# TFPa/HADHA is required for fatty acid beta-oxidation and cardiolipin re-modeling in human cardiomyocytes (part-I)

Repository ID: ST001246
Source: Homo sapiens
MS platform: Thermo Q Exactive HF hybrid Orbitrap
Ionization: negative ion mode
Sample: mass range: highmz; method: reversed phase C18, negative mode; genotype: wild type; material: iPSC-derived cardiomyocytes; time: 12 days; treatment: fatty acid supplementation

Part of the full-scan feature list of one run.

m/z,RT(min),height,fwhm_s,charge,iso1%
1641.8720,8.06,1.6e4,3,-,-
1598.9346,8.06,5.9e4,4,-,-
1563.9427,8.06,5.4e4,4,-,-
1643.9438,8.06,5.0e4,4,-,-
1558.9491,8.06,4.9e4,4,-,-
1591.9195,8.06,3.9e4,4,-,-
1545.8763,8.06,3.4e4,3,1,84
1483.9210,8.06,3.2e4,3,-,-
1645.9452,8.06,3.1e4,2,-,-
1568.8946,8.06,2.3e4,1,-,-
1620.9816,8.06,2.1e4,2,-,-
1596.9169,8.07,2.2e4,3,-,-
1461.9078,8.07,4.5e4,4,-,-
1627.8956,8.07,3.5e4,3,-,-
1719.9148,8.07,1.8e4,1,-,-
1471.7448,8.08,7.7e4,5,-,-
1588.8977,8.08,4.9e4,3,-,-
1422.2160,8.08,4.5e4,3,-,-
1559.8489,8.08,3.5e4,4,-,-
1665.9020,8.08,3.1e4,4,-,-
1484.9252,8.08,3.0e4,3,-,-
1473.2494,8.08,2.5e4,2,-,-
1674.9308,8.08,2.3e4,2,-,-
1626.8995,8.08,1.9e4,2,-,-
1583.8919,8.08,6.3e4,3,1,103
1541.9029,8.08,4.4e4,2,1,81
1653.9390,8.08,4.1e4,3,-,-
1611.8981,8.08,4.0e4,1,-,-
1675.9238,8.08,3.9e4,4,-,-
1637.9135,8.08,3.7e4,2,-,-
1524.8835,8.08,3.5e4,4,-,-
1543.8584,8.08,3.0e4,3,1,117
1592.9226,8.08,3.0e4,4,-,-
1479.9810,8.08,2.8e4,4,-,-
1379.9907,8.08,2.4e4,2,-,-
1561.9412,8.08,1.2e5,4,1,87
1593.9238,8.08,9.0e4,4,-,-
1460.9058,8.08,8.1e4,3,-,-
1557.9458,8.08,8.0e4,5,-,-
1651.9446,8.08,6.3e4,4,-,-
1424.1631,8.08,4.7e4,3,-,-
1586.8762,8.08,4.2e4,5,-,-
1428.9597,8.08,3.3e4,3,-,-
1442.4235,8.08,2.3e4,1,-,-
1607.9405,8.09,1.2e5,4,1,95
1601.9224,8.09,1.1e5,4,1,71
1472.1843,8.09,7.9e4,3,1,96
1501.9935,8.09,5.2e4,4,-,-
1538.8962,8.09,3.0e4,1,-,-
1462.9076,8.09,2.4e4,2,-,-
1472.7488,8.09,7.5e4,5,-,-
1466.4320,8.09,4.2e4,2,-,-
1421.6836,8.09,4.0e4,3,-,-
1556.9363,8.09,1.2e5,7,-,-
1423.1617,8.09,1.1e5,3,-,-
1459.9016,8.09,9.5e4,3,-,-
1587.8936,8.09,8.7e4,3,-,-
1594.9264,8.09,8.6e4,4,1,62
1505.8923,8.09,7.6e4,4,-,-
1513.9261,8.09,7.3e4,4,1,37
1472.7928,8.09,6.0e4,4,-,-
1644.9439,8.09,5.2e4,5,-,-
1676.9225,8.09,4.7e4,4,1,62
1572.9176,8.09,4.3e4,5,-,-
1623.9083,8.09,4.2e4,1,1,74
1669.9050,8.09,3.4e4,2,1,97
1599.9380,8.09,3.1e4,1,-,-
1683.9245,8.09,2.9e4,2,-,-
1705.9108,8.09,2.8e4,1,-,-
1590.9052,8.09,2.5e4,3,-,-
1615.9022,8.09,2.5e4,2,-,-
1666.9055,8.09,2.5e4,3,-,-
1358.6453,8.09,2.3e4,2,-,-
1489.7853,8.09,2.1e4,3,-,-
1693.9016,8.09,2.0e4,2,-,-
1441.4231,8.10,2.8e4,2,-,-
1631.9129,8.10,2.4e4,1,-,-
1589.9044,8.11,4.1e4,3,-,-
1605.8965,8.11,3.5e4,1,-,-
1530.9107,8.11,1.0e5,5,-,-
1420.9477,8.11,6.9e4,2,-,-
1573.9037,8.11,4.9e4,5,1,77
1633.9569,8.12,1.1e5,2,-,-
1479.4345,8.12,6.7e4,1,-,-
1609.9082,8.12,5.5e4,1,-,-
1454.9366,8.12,4.1e4,1,-,-
1620.9322,8.12,9.3e4,2,-,-
1391.8958,8.12,2.6e4,1,-,-
1517.6695,8.12,6.2e4,1,-,-
1454.4314,8.13,1.4e5,2,-,-
1531.9103,8.13,1.2e5,3,-,-
1629.9327,8.13,7.2e4,3,-,-
1383.9041,8.14,1.1e5,2,-,-
1477.4272,8.14,8.9e4,2,-,-
1595.9792,8.14,5.7e4,2,-,-
1459.4491,8.14,1.1e5,4,-,-
1469.4394,8.14,1.0e5,2,-,-
1463.2706,8.14,1.3e5,1,-,-
1517.6473,8.14,1.3e5,1,-,-
1518.7305,8.14,9.9e4,2,-,-
1404.9191,8.14,9.9e4,1,-,-
1390.8941,8.14,7.5e4,1,-,-
1459.9471,8.17,1.2e5,2,-,-
1564.9016,8.17,9.6e4,4,-,-
1470.4547,8.17,8.1e4,3,-,-
1530.9496,8.18,1.1e5,2,-,-
1383.9523,8.18,9.7e4,1,-,-
1523.9979,8.18,9.0e4,1,-,-
1460.4589,8.18,1.0e5,3,-,-
1476.4237,8.18,1.0e5,2,1,47
1595.9799,8.19,9.2e4,2,-,-
1614.9113,8.19,7.6e4,4,-,-
1568.9272,8.19,7.0e4,4,-,-
1540.9537,8.19,6.3e4,1,-,-
1391.8968,8.20,5.4e4,2,-,-
1569.8816,8.20,5.3e4,4,-,-
1560.9125,8.20,5.1e4,1,-,-
1520.9614,8.20,1.3e5,4,-,-
1563.8967,8.20,1.0e5,6,-,-
1613.9228,8.21,1.1e5,2,-,-
1567.9220,8.21,9.7e4,4,-,-
1596.9791,8.21,7.2e4,2,-,-
1651.9162,8.21,6.8e4,2,-,-
1649.9116,8.21,6.2e4,3,-,-
1695.9048,8.21,5.7e4,3,-,-
1409.9538,8.21,1.0e5,5,-,-
1609.9058,8.21,9.6e4,3,1,80
1570.8813,8.21,6.7e4,3,-,-
1523.8912,8.21,5.8e4,1,-,-
1559.9167,8.21,4.8e4,1,-,-
1585.8674,8.21,4.1e4,2,1,93
1701.9438,8.22,4.3e4,2,1,110
1548.9135,8.22,1.2e5,1,-,-
1575.9303,8.22,6.5e4,2,-,-
1411.9582,8.22,5.1e4,4,-,-
1650.9167,8.22,4.3e4,1,-,-
1652.9157,8.22,4.1e4,2,-,-
1379.9887,8.22,3.5e4,1,-,-
1604.9116,8.22,3.3e4,2,1,124
1460.9583,8.22,2.9e4,2,-,-
1589.9096,8.23,4.2e4,5,-,-
1573.9486,8.23,1.3e5,8,1,80
1410.9495,8.23,9.6e4,5,-,-
1612.8829,8.23,6.9e4,7,1,133
1535.9634,8.23,5.5e4,4,1,56
1480.4469,8.23,5.4e4,3,2,90
1718.9203,8.23,3.6e4,1,-,-
1431.9342,8.23,3.5e4,3,-,-
1687.9025,8.23,3.3e4,2,-,-
1709.9265,8.24,2.0e4,2,-,-
1655.9571,8.25,5.6e4,7,1,65
1676.9351,8.25,4.1e4,5,-,-
1481.4484,8.25,3.2e4,2,-,-
1721.9229,8.25,2.9e4,5,-,-
1417.9132,8.25,2.4e4,6,-,-
1347.9214,8.25,1.7e4,1,-,-
1637.9273,8.25,7.7e4,7,-,-
1736.9551,8.25,2.2e4,2,-,-
1473.7591,8.25,9.8e4,4,1,94
1566.9549,8.25,3.2e4,4,-,-
1557.9236,8.26,9.4e4,6,-,-
1646.9558,8.26,9.0e4,6,-,-
1596.8878,8.26,5.1e4,4,-,-
1681.9523,8.26,3.9e4,5,-,-
1615.8977,8.26,3.7e4,6,-,-
1495.7366,8.26,2.9e4,2,-,-
1728.9615,8.26,2.7e4,4,1,86
1591.9158,8.26,2.7e4,2,-,-
1494.4572,8.26,2.6e4,1,-,-
1697.9028,8.26,2.4e4,5,-,-
1698.8828,8.26,2.0e4,2,-,-
1641.9249,8.26,3.7e4,6,1,60
1676.9431,8.26,2.9e4,2,-,-
1593.9346,8.26,5.7e4,6,-,-
1622.9934,8.26,3.6e4,5,1,67
1547.9141,8.26,3.4e4,3,-,-
1741.9624,8.26,2.5e4,3,-,-
1648.9520,8.26,2.4e4,3,-,-
1496.7848,8.26,2.0e4,2,-,-
1671.9159,8.26,1.9e4,2,-,-
1739.9139,8.27,2.3e4,5,-,-
1479.9976,8.27,7.8e4,5,1,41
1594.9413,8.27,5.8e4,4,-,-
1677.9355,8.27,3.7e4,5,1,80
1345.9188,8.27,3.3e4,4,1,91
1742.9709,8.27,2.4e4,4,-,-
1595.9062,8.27,2.3e4,2,-,-
1693.9039,8.27,2.2e4,4,-,-
1714.9314,8.27,1.8e4,2,-,-
1659.9743,8.28,1.3e5,5,1,102
1635.9387,8.28,1.1e5,9,1,80
1511.9362,8.28,1.0e5,5,1,85
1645.9525,8.28,9.5e4,5,-,-
1599.9499,8.28,8.9e4,5,1,91
1654.9573,8.28,8.7e4,5,-,-
1474.2020,8.28,8.0e4,3,-,-
1639.9192,8.28,7.8e4,6,1,76
1575.9108,8.28,7.2e4,5,1,80
1662.9472,8.28,6.8e4,5,1,78
1611.8796,8.28,5.3e4,5,-,-
1621.9913,8.28,4.8e4,3,-,-
1647.9595,8.28,4.7e4,5,-,-
1658.9204,8.28,3.6e4,7,-,-
1675.9415,8.28,3.4e4,5,-,-
1727.9597,8.28,3.3e4,5,-,-
1744.9422,8.28,2.8e4,2,1,72
1591.9299,8.28,2.8e4,2,-,-
1474.3335,8.28,2.6e4,3,-,-
1682.9542,8.28,2.6e4,5,-,-
1493.4518,8.28,3.8e4,3,-,-
1595.8897,8.28,3.2e4,5,-,-
1616.9138,8.28,2.4e4,5,-,-
1668.9275,8.28,2.2e4,4,-,-
1740.9232,8.28,2.1e4,2,-,-
1722.9282,8.28,2.0e4,4,-,-
1586.9410,8.28,2.0e4,1,-,-
1623.9052,8.28,1.8e4,2,-,-
1597.8957,8.29,3.5e4,6,1,58
1684.9376,8.29,2.2e4,4,-,-
1487.3572,8.29,6.1e4,4,-,-
1463.3366,8.29,5.3e4,3,-,-
1535.9533,8.29,3.9e4,6,-,-
1717.9258,8.29,2.7e4,6,-,-
1713.9329,8.29,2.5e4,4,-,-
1653.9530,8.29,9.9e4,6,-,-
1461.3375,8.29,7.3e4,3,-,-
1638.9062,8.29,6.4e4,5,-,-
1438.9759,8.29,6.2e4,4,-,-
1469.3678,8.29,4.5e4,4,1,130
1514.9391,8.29,2.7e4,5,-,-
1720.9098,8.29,2.4e4,2,-,-
1694.9014,8.29,2.4e4,6,-,-
1757.9328,8.29,1.9e4,2,-,-
1462.3348,8.30,6.2e4,3,-,-
1464.3358,8.30,3.2e4,2,1,77
1702.9378,8.30,1.7e4,2,-,-
1488.3567,8.31,6.9e4,3,1,79
1459.9562,8.31,6.2e4,4,-,-
1486.3537,8.31,4.2e4,4,-,-
1459.3359,8.31,3.6e4,3,1,131
1667.9308,8.31,2.2e4,4,-,-
1547.9794,8.31,2.3e4,3,-,-
1269.8561,8.31,2.7e4,5,-,-
1460.9585,8.31,2.1e4,5,-,-
1439.9777,8.31,1.9e4,1,-,-
1475.1564,8.31,2.4e4,2,-,-
1763.9517,8.31,1.8e4,2,-,-
1740.9185,8.31,1.8e4,1,-,-
1457.9473,8.32,1.3e5,4,1,89
1545.9716,8.32,5.3e4,6,1,95
1294.8694,8.32,4.8e4,5,1,85
1393.9142,8.32,4.4e4,6,1,98
1542.9323,8.32,2.0e4,4,1,80
1449.1838,8.32,1.7e4,1,-,-
1734.9082,8.32,1.7e4,5,-,-
1715.9396,8.32,1.7e4,2,-,-
1268.8534,8.32,4.4e4,5,-,-
1604.9695,8.32,1.9e4,1,-,-
1543.9595,8.36,5.5e4,6,1,88
1671.9761,8.37,2.7e4,2,-,-
1500.2214,8.37,1.8e4,2,1,105
1603.9825,8.37,1.2e5,6,1,101
1477.8912,8.37,3.9e4,5,1,87
1483.9602,8.37,3.6e4,6,1,87
1686.9957,8.37,3.2e4,3,1,54
1666.9278,8.37,2.6e4,5,1,95
1442.9191,8.37,2.2e4,4,-,-
1681.9626,8.37,2.2e4,4,-,-
1606.9620,8.38,1.0e5,6,1,72
1462.9876,8.38,9.1e4,6,1,56
1583.9444,8.38,6.0e4,7,1,84
1401.9623,8.38,5.2e4,5,1,21
1589.9649,8.38,4.2e4,6,1,101
1626.9623,8.38,3.0e4,6,-,-
1664.9310,8.38,2.8e4,6,-,-
1569.9158,8.38,2.3e4,3,-,-
1727.9540,8.38,2.2e4,4,-,-
1501.1785,8.38,1.8e4,2,-,-
1672.9761,8.38,2.7e4,3,1,48
1461.9842,8.38,1.0e5,6,-,-
1665.9318,8.38,3.9e4,5,-,-
1441.9152,8.38,2.7e4,3,-,-
1618.9332,8.38,1.9e4,2,-,-
1692.9367,8.38,1.7e4,2,-,-
1693.9128,8.39,1.8e4,1,-,-
1746.9284,8.39,1.7e4,3,-,-
1485.9630,8.39,1.9e4,3,-,-
1339.3425,8.40,1.9e4,3,-,-
1517.9454,8.40,1.0e5,5,1,83
1574.9495,8.40,3.3e4,2,-,-
1480.9912,8.40,2.5e4,2,-,-
1721.9231,8.40,2.3e4,5,-,-
1653.9553,8.40,5.0e4,5,-,-
1685.9656,8.40,3.2e4,3,-,-
1560.9700,8.40,3.0e4,2,-,-
1677.9352,8.40,2.9e4,4,-,-
1625.9654,8.40,2.7e4,4,-,-
1335.3436,8.40,2.6e4,2,1,125
1547.8965,8.40,2.4e4,2,1,92
1691.9541,8.40,2.4e4,3,-,-
1713.9298,8.40,1.9e4,2,-,-
1735.9493,8.40,1.7e4,3,-,-
1572.9567,8.41,8.9e4,6,-,-
1659.9736,8.41,6.7e4,5,1,83
1506.9021,8.41,6.2e4,3,-,-
1645.9576,8.41,4.4e4,3,1,117
1475.2044,8.41,4.3e4,3,-,-
1611.9682,8.41,2.4e4,2,-,-
1591.9617,8.41,2.2e4,4,-,-
1350.3578,8.41,2.1e4,2,1,88
1623.0004,8.41,2.0e4,3,-,-
1563.9540,8.41,9.1e4,5,1,91
1485.9449,8.41,3.3e4,2,1,48
1587.9126,8.41,2.7e4,2,-,-
1707.9254,8.41,2.2e4,1,-,-
1693.9078,8.41,2.2e4,2,-,-
1671.9652,8.41,1.8e4,2,-,-
1503.9048,8.42,1.3e5,4,1,100
1467.9279,8.42,9.8e4,4,-,-
1429.9772,8.42,3.0e4,3,1,78
1511.9407,8.43,7.3e4,5,-,-
1596.9352,8.43,6.0e4,4,-,-
1661.9687,8.43,5.6e4,5,-,-
1474.1995,8.43,5.1e4,5,-,-
1678.9337,8.43,3.7e4,1,-,-
1585.9059,8.43,3.4e4,3,1,117
1461.9089,8.43,3.2e4,1,1,84
1647.9571,8.43,3.1e4,2,-,-
1625.9280,8.43,2.7e4,1,-,-
1686.9748,8.43,2.6e4,2,-,-
1675.9403,8.43,2.5e4,1,-,-
1694.9083,8.43,2.3e4,2,1,102
1561.8642,8.43,2.3e4,1,-,-
1513.9343,8.43,1.3e5,4,1,88
1505.9040,8.44,1.1e5,4,-,-
1571.9549,8.44,1.1e5,6,-,-
1609.9592,8.44,9.3e4,3,1,81
1559.9590,8.44,7.9e4,6,1,42
1424.1732,8.44,7.5e4,3,1,73
1508.9370,8.44,7.5e4,4,1,89
1423.7583,8.44,5.5e4,3,-,-
1588.8853,8.44,4.4e4,3,-,-
1657.9354,8.44,4.1e4,1,-,-
1632.9544,8.44,4.1e4,1,-,-
1507.9105,8.44,4.0e4,4,-,-
1593.9311,8.44,3.1e4,1,-,-
1693.9275,8.44,3.0e4,3,-,-
1697.9263,8.44,2.5e4,2,-,-
1617.9208,8.44,2.3e4,2,-,-
1613.9271,8.44,6.9e4,3,-,-
1654.9567,8.44,5.9e4,4,1,58
1595.9369,8.44,5.3e4,3,-,-
1703.9540,8.44,3.9e4,1,-,-
1591.8931,8.44,2.7e4,2,-,-
1607.9436,8.44,4.5e4,1,-,-
1481.4458,8.45,4.5e4,3,-,-
1634.9381,8.45,3.4e4,2,-,-
1643.9322,8.45,2.8e4,1,-,-
1614.9075,8.45,5.8e4,2,-,-
1589.9026,8.45,4.2e4,4,-,-
1611.9227,8.45,7.2e4,2,1,92
1630.9550,8.46,1.3e5,3,1,60
1575.9478,8.46,9.9e4,4,1,82
1597.9762,8.46,9.0e4,8,1,112
1569.9375,8.46,7.9e4,5,1,119
1638.9441,8.46,7.3e4,4,-,-
1456.4498,8.46,6.3e4,3,-,-
1428.9814,8.46,1.0e5,4,-,-
1533.9254,8.46,9.9e4,3,-,-
1615.9418,8.46,8.8e4,3,-,-
1537.9659,8.46,7.0e4,2,-,-
1524.9017,8.46,3.6e4,2,-,-
1223.9101,8.46,3.0e4,3,-,-
1572.8937,8.48,5.6e4,2,-,-
1631.9591,8.48,8.3e4,1,-,-
1422.9573,8.49,8.8e4,2,-,-
1479.4512,8.49,6.1e4,2,-,-
1449.6452,8.50,1.1e5,3,-,-
1567.9364,8.50,9.4e4,1,-,-
1461.9691,8.50,1.2e5,2,-,-
1536.9568,8.50,1.1e5,3,-,-
1483.9629,8.50,4.4e4,3,-,-
1524.9866,8.51,9.4e4,2,-,-
1481.9722,8.51,9.6e4,2,-,-
1472.4642,8.52,6.8e4,2,-,-
1765.2423,8.52,6.6e4,2,-,-
1223.9074,8.52,5.1e4,2,-,-
1559.9570,8.52,3.2e4,1,-,-
1615.9331,8.53,1.0e5,2,1,63
1475.7139,8.53,7.0e4,4,-,-
1490.9480,8.53,8.2e4,2,1,93
1434.9590,8.54,5.3e4,2,-,-
1611.9260,8.56,4.9e4,3,1,80
1462.9828,8.56,4.0e4,2,-,-
1491.9512,8.56,1.7e4,2,-,-
1478.2243,8.56,8.4e4,2,-,-
1551.9215,8.56,8.1e4,1,-,-
1495.4718,8.56,6.5e4,3,1,54
1591.9320,8.56,4.7e4,2,-,-
1222.9075,8.56,4.5e4,2,-,-
